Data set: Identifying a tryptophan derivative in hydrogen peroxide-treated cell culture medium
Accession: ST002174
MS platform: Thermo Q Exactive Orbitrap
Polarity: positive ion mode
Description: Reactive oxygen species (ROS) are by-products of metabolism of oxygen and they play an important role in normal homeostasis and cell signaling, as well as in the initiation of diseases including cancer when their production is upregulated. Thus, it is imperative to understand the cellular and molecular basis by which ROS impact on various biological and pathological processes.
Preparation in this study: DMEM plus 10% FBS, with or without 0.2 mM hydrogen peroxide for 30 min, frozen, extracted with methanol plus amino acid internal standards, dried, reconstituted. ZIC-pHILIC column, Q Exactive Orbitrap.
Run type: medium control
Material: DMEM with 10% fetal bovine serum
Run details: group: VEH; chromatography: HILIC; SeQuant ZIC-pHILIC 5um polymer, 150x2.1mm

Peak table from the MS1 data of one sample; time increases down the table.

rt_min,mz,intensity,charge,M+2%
24.63,906.7739,6.6e5,-,-
24.63,354.8940,5.4e5,-,-
24.63,780.8012,4.3e5,1,-
24.63,760.7918,4.0e5,-,-
24.63,720.7734,4.0e5,-,-
24.66,380.8733,8.1e6,1,2
24.66,446.8449,5.4e6,1,3
24.66,716.8280,4.5e6,1,4
24.66,610.8641,4.4e6,1,5
24.66,252.9275,3.7e6,1,2
24.66,486.8375,2.8e6,1,-
24.66,128.9801,2.6e6,-,-
24.66,442.8996,2.5e6,-,-
24.66,552.8090,2.2e6,1,4
24.66,508.8454,1.8e6,-,-
24.66,676.8097,1.1e6,-,-
24.66,842.8013,1.1e6,1,-
24.66,747.8278,1.0e6,1,-
24.66,420.8656,7.3e5,-,-
24.66,895.7830,5.7e5,1,-
24.66,169.9797,5.5e5,-,-
24.66,559.8546,5.1e5,1,-
24.66,234.9832,4.8e5,-,-
24.66,168.9861,4.4e5,-,-
24.66,128.8741,4.1e5,-,-
24.66,234.8534,3.9e5,-,-
24.66,168.9067,3.8e5,-,-
24.70,234.9170,5.4e7,1,1
24.70,296.9172,1.9e7,1,2
24.70,318.8991,1.8e7,1,2
24.70,340.8809,1.5e7,1,2
24.70,402.8811,9.0e6,1,2
24.70,358.9172,4.3e6,1,3
24.70,208.9379,4.1e6,-,-
24.70,274.9349,2.8e6,1,-
24.70,128.9266,2.7e6,-,-
24.70,778.8283,2.4e6,1,6
24.70,592.8275,1.4e6,1,5
24.70,530.8273,1.2e6,1,4
24.70,105.0426,1.0e6,-,-
24.70,614.8095,9.5e5,1,-
24.70,643.8367,8.4e5,1,-
24.70,592.8017,6.5e5,1,20
24.70,915.7922,5.1e5,1,-
24.70,129.0335,4.5e5,-,-
24.70,581.8366,4.2e5,-,-
24.70,541.8184,4.0e5,-,-
24.70,537.8727,3.9e5,-,-
24.70,957.7835,3.8e5,1,-
24.73,128.9533,2.2e8,1,1
24.73,168.9455,4.4e7,1,-
24.73,274.9092,3.2e7,1,1
24.73,380.8989,1.3e7,1,2
24.73,464.8816,7.5e6,1,3
24.73,548.8637,7.2e6,1,4
24.73,486.8633,5.8e6,1,3
24.73,212.9352,4.9e6,1,1
24.73,800.8102,3.1e6,1,-
24.73,106.9718,2.7e6,-,-
24.73,654.8277,2.3e6,1,4
24.73,674.8368,1.5e6,-,-
24.73,663.8460,1.4e6,1,-
24.73,758.8191,1.4e6,-,-
24.73,862.8104,1.2e6,1,6
24.73,968.7739,1.1e6,1,5
24.73,946.7925,9.9e5,1,9
24.73,789.8193,9.6e5,1,-
24.73,727.8185,8.7e5,1,-
24.73,601.8456,8.1e5,1,-
24.73,811.8006,7.5e5,-,-
24.73,527.8855,7.0e5,1,-
24.73,873.8010,6.2e5,1,-
24.73,612.8369,5.2e5,-,-
24.73,937.7739,5.1e5,1,-
24.73,853.7922,5.1e5,-,-
24.73,234.8512,4.9e5,-,-
24.73,695.8497,4.3e5,-,-
24.73,234.9811,4.2e5,-,-
24.73,303.5226,3.7e5,-,-
24.76,579.8638,7.5e5,1,-
24.80,128.9804,2.1e6,-,-
24.80,129.0325,3.6e5,-,-
24.82,128.9271,2.2e6,-,-
24.92,128.9267,2.2e6,-,-
24.94,128.9807,7.3e5,-,-
25.00,128.9793,7.6e5,-,-
25.09,128.9272,3.6e5,-,-
25.41,144.9272,1.6e6,1,5
25.60,78.9562,1.4e6,-,-
25.67,160.9009,4.8e6,1,14
25.70,216.8671,5.9e5,-,-
25.74,176.8748,2.3e7,1,23
25.74,94.9300,1.8e7,-,-
25.74,96.9280,2.8e6,-,-
25.74,250.0502,2.3e6,1,4
25.74,276.8306,1.2e6,1,25
25.74,232.8410,9.4e5,-,-
25.74,314.7863,8.2e5,1,29
25.74,138.9192,7.6e5,-,-
25.74,376.7865,6.0e5,1,31
25.74,338.8308,4.5e5,-,-
25.76,298.8125,4.3e5,-,-
26.25,144.9273,8.3e5,-,-
